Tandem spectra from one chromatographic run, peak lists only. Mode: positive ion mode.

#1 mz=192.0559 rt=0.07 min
151.0292 100, 169.0397 57, 153.0274 19, 149.0137 14, 167.0240 10, 171.0379 10, 128.0194 8, 179.0355 8, 107.9600 6, 152.0321 5, 87.0916 4, 192.0558 4, 123.9645 4, 87.0441 3

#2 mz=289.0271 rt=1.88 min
107.0492 100, 162.9841 41, 194.9743 34, 266.0108 18, 180.9948 18, 196.9535 16, 248.0006 16, 182.9953 12, 113.9639 12, 206.0117 11, 224.0001 10, 212.9848 9, 214.9643 8, 222.0212 8, 204.0109 7, 108.0526 6, 164.0157 5, 72.9374 5, 166.9790 4, 162.0003 4, 116.9721 4, 227.0228 3

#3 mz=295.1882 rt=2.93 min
295.1879 100, 232.9281 6, 194.0273 5, 191.0606 5, 90.9765 4, 158.9641 4, 69.0336 4, 87.0443 3, 186.9225 2, 214.9176 2, 181.7775 2, 222.0330 2, 179.1142 2, 195.8758 2, 73.8884 2, 58.9624 2

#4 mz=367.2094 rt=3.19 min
367.2090 100, 285.1855 7, 84.0808 5, 349.2002 5, 331.1904 4, 148.1124 4, 303.1953 4, 95.0857 3, 90.9766 3, 180.0664 3, 119.0856 3, 290.3408 2, 93.0700 2, 100.0323 2, 174.8670 2, 212.2491 2, 81.0700 2, 124.0758 2, 58.9543 2

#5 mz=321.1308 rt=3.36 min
321.1309 100, 166.0863 19, 128.1071 17, 120.0810 17, 86.0965 15, 148.0760 13, 95.0856 11, 195.0848 11, 274.1631 10, 167.0900 10, 116.0706 9, 102.0913 9, 121.1015 9, 231.0623 8, 81.0702 8, 295.6931 7, 85.8627 7, 118.9540 7, 84.0808 6, 212.2138 6, 113.0602 6, 142.1057 6

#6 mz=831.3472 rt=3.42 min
180.1021 100, 303.1703 36, 181.1053 15, 124.0760 12, 304.1739 10, 403.0963 5

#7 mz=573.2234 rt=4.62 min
285.0758 100, 289.1546 93, 165.0184 76, 183.0291 46, 286.0793 18, 367.1270 16, 229.1335 14, 290.1566 14, 91.8910 13, 287.1475 12, 286.1432 11, 409.1370 10, 182.0818 10, 191.0338 7, 264.8778 6, 166.0211 6, 79.9769 6, 104.8654 6, 113.9372 5, 66.9529 5, 59.0066 5

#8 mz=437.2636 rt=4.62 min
437.2639 100, 93.0702 13, 81.0699 11, 91.8921 11, 135.1172 9, 95.0855 9, 67.0545 8, 365.2848 8, 401.3042 7, 99.0806 7, 121.1015 7, 185.1331 7, 365.8117 7, 133.1015 7, 131.0855 7, 145.0608 6, 205.1222 6, 123.1169 6, 69.0701 6, 109.1019 6, 401.2426 6, 55.0546 6

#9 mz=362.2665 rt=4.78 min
362.2666 100, 91.8912 4, 57.0703 3, 109.1016 3, 90.9768 3, 89.0598 3, 93.0701 3, 151.0966 2, 67.0546 2, 158.9641 2, 231.8259 2, 177.9827 2, 64.9072 2, 55.0491 1

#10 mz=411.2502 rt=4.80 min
411.2505 100, 195.1232 3, 89.0597 3, 84.0808 2, 133.0860 1, 133.1012 1, 95.0855 1, 109.1012 1, 91.8922 1, 85.0843 1, 69.0702 1, 155.8642 1, 141.0555 1, 91.8898 1, 81.0699 1

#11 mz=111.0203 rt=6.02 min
87.0041 100, 88.0043 70, 89.0020 30, 77.9989 26, 97.0096 21, 98.0073 10, 96.0092 7, 72.9374 4, 70.0653 4, 58.0655 4, 78.9991 3

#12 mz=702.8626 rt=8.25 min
226.9515 100, 158.9641 56, 90.9766 50, 362.9259 12, 227.9548 3

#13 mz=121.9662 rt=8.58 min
79.0180 100, 70.0128 47, 88.0232 27, 56.9652 26, 121.9663 15, 62.9294 11, 61.0077 5, 103.9556 4, 100.0244 3

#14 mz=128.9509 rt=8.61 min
87.0041 100, 113.9638 52, 77.9989 27, 86.0064 6, 96.0093 5, 84.0808 4, 111.9684 4, 88.9526 3

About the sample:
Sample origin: Homo sapiens
Instrument: Q Exactive
Preparation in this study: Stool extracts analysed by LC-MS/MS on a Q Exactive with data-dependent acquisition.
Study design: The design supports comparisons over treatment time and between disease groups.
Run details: clinical group: Crohn's disease; time: week 2; material: feces
Study: Untargeted Metabolomics Samples UCSD
Repository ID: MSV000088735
